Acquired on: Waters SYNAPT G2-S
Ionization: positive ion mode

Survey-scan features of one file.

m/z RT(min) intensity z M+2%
758.5744 6.98 3.6e2 - -
796.2797 6.98 3.6e2 - -
160.9010 7.06 1.0e3 - -
178.8735 7.06 3.8e2 - -
162.9009 7.11 2.4e2 - -
593.3328 7.19 9.2e2 1 -
212.9790 7.19 8.4e2 - -
190.9878 7.25 7.6e2 - -
202.1071 7.25 7.1e2 - -
230.9498 7.25 5.8e2 - -
310.1967 7.25 3.5e2 - -
621.3951 7.25 2.5e2 - -
148.1131 7.25 2.1e2 - -
240.9882 7.31 7.2e2 - -
118.3040 7.31 3.6e2 - -
272.9889 7.31 3.4e2 - -
355.2626 7.31 2.6e2 - -
118.2880 7.39 4.1e2 - -
257.9677 7.39 3.9e2 - -
118.3092 7.39 3.6e2 - -
571.2718 7.39 2.3e2 - -
240.1091 7.44 5.9e2 - -
706.1310 7.44 3.1e2 - -
104.0536 7.44 2.9e2 - -
351.1414 7.44 2.8e2 - -
389.2510 7.44 1.8e2 - -
725.2249 7.52 6.8e2 - -
727.2257 7.52 5.6e2 - -
837.2245 7.52 4.8e2 - -
476.3056 7.52 3.5e2 - -
335.1099 7.58 3.1e2 - -
266.1949 7.58 3.1e2 - -
219.1875 7.58 2.8e2 - -
174.0908 7.58 2.4e2 - -
687.1905 7.66 8.7e2 - -
371.2257 7.66 6.2e2 - -
752.2311 7.66 4.8e2 - -
176.1284 7.66 4.6e2 - -
133.0762 7.66 4.3e2 - -
342.0183 7.66 3.5e2 - -
176.1079 7.66 3.5e2 - -
689.1976 7.66 3.0e2 - -
153.1383 7.66 2.5e2 - -
341.3512 7.66 2.3e2 - -
237.2344 7.66 2.3e2 - -
144.9272 7.72 6.3e2 - -
763.2077 7.72 4.7e2 - -
357.0694 7.72 4.5e2 - -
122.9801 7.72 4.3e2 - -
350.9271 7.72 4.1e2 - -
192.1379 7.72 3.8e2 - -
423.2198 7.72 2.1e2 - -
721.5023 7.78 1.1e3 - -
120.9823 7.78 1.0e3 - -
244.1113 7.78 1.0e3 - -
181.0333 7.78 8.3e2 - -
762.2017 7.78 6.0e2 - -
158.0129 7.78 5.7e2 - -
357.2105 7.78 4.1e2 - -
220.0833 7.78 3.1e2 - -
273.1664 7.85 7.9e2 - -
172.9431 7.85 7.6e2 - -
133.0873 7.85 6.6e2 - -
200.9890 7.85 5.4e2 - -
237.1944 7.85 4.9e2 - -
324.3246 7.85 4.6e2 - -
267.9677 7.85 3.6e2 - -
119.1186 7.91 7.1e2 - -
142.0351 7.91 5.0e2 - -
804.2411 7.91 3.5e2 - -
167.1538 7.91 2.5e2 - -
707.1260 7.91 2.5e2 - -
214.9531 7.99 1.0e3 - -
751.2288 7.99 9.8e2 - -
722.5050 7.99 8.2e2 - -
102.9687 7.99 7.8e2 - -
321.9584 7.99 6.8e2 - -
212.1034 7.99 6.4e2 - -
762.2260 7.99 6.4e2 - -
477.2994 7.99 4.0e2 - -
209.1656 7.99 4.0e2 - -
116.9869 7.99 3.9e2 - -
354.2842 7.99 3.5e2 - -
296.2938 7.99 3.1e2 - -
310.2002 8.05 8.2e2 - -
271.2010 8.05 7.6e2 - -
249.0362 8.05 7.6e2 - -
245.9716 8.05 7.0e2 - -
238.0354 8.05 6.7e2 - -
240.9862 8.05 6.4e2 - -
479.9534 8.05 5.3e2 - -
468.3881 8.05 4.1e2 - -
338.9664 8.05 4.0e2 - -
664.4520 8.05 3.7e2 - -
210.1554 8.05 2.7e2 - -
154.1229 8.05 2.2e2 - -
220.0291 8.13 9.6e2 - -
495.9270 8.13 9.4e2 - -
118.0660 8.13 8.7e2 - -
189.0175 8.13 8.2e2 - -
